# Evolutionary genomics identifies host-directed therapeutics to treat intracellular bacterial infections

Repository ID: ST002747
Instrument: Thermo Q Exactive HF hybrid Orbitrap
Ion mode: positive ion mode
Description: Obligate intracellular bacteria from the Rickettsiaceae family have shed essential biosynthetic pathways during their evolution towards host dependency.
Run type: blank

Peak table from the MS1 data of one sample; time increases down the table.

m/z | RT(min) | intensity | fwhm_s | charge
110.5218 | 4.90 | 3.3e5 | 23 | -
329.9180 | 4.90 | 3.2e5 | 56 | -
171.9928 | 4.90 | 1.5e5 | 43 | -
291.8843 | 4.90 | 1.3e5 | 18 | -
111.0552 | 4.90 | 1.2e5 | 25 | -
82.0651 | 4.90 | 1.1e5 | 32 | -
636.4223 | 4.90 | 8.6e4 | 5 | -
256.0409 | 4.90 | 8.2e4 | 4 | -
88.1120 | 4.91 | 1.0e6 | 7 | -
80.0494 | 4.91 | 1.0e6 | 10 | -
371.3265 | 4.91 | 3.0e5 | 3 | 1
95.0855 | 4.91 | 2.6e5 | 63 | -
276.9761 | 4.91 | 2.2e5 | 4 | -
184.9890 | 4.91 | 1.7e5 | 16 | -
224.9882 | 4.91 | 1.1e5 | 23 | -
245.0040 | 4.91 | 9.6e4 | 9 | -
171.1379 | 4.91 | 8.6e4 | 15 | -
98.9614 | 4.92 | 1.1e5 | 13 | -
137.0457 | 4.92 | 8.5e4 | 7 | -
214.1476 | 4.92 | 2.3e5 | 10 | -
214.1085 | 4.92 | 1.9e5 | 23 | -
99.0135 | 4.92 | 1.3e5 | 4 | -
158.9722 | 4.92 | 1.3e5 | 45 | -
105.0447 | 4.92 | 1.1e5 | 5 | -
119.0894 | 4.92 | 1.0e5 | 35 | -
422.9060 | 4.92 | 9.9e4 | 5 | -
206.0666 | 4.92 | 8.8e4 | 8 | -
135.0803 | 4.92 | 8.2e4 | 16 | -
102.0913 | 4.93 | 3.8e5 | 62 | -
125.1073 | 4.93 | 3.6e5 | 36 | -
100.9323 | 4.93 | 1.3e5 | 10 | -
318.0022 | 4.93 | 1.2e5 | 4 | -
196.2198 | 4.93 | 9.3e4 | 39 | -
286.0304 | 4.93 | 9.3e4 | 6 | -
330.0085 | 4.93 | 8.4e4 | 9 | -
366.7975 | 4.93 | 8.2e4 | 28 | -
114.0913 | 4.94 | 1.1e6 | 47 | -
112.9667 | 4.94 | 8.4e4 | 36 | -
232.1136 | 4.94 | 8.4e4 | 7 | -
77.0390 | 4.95 | 4.3e5 | 30 | -
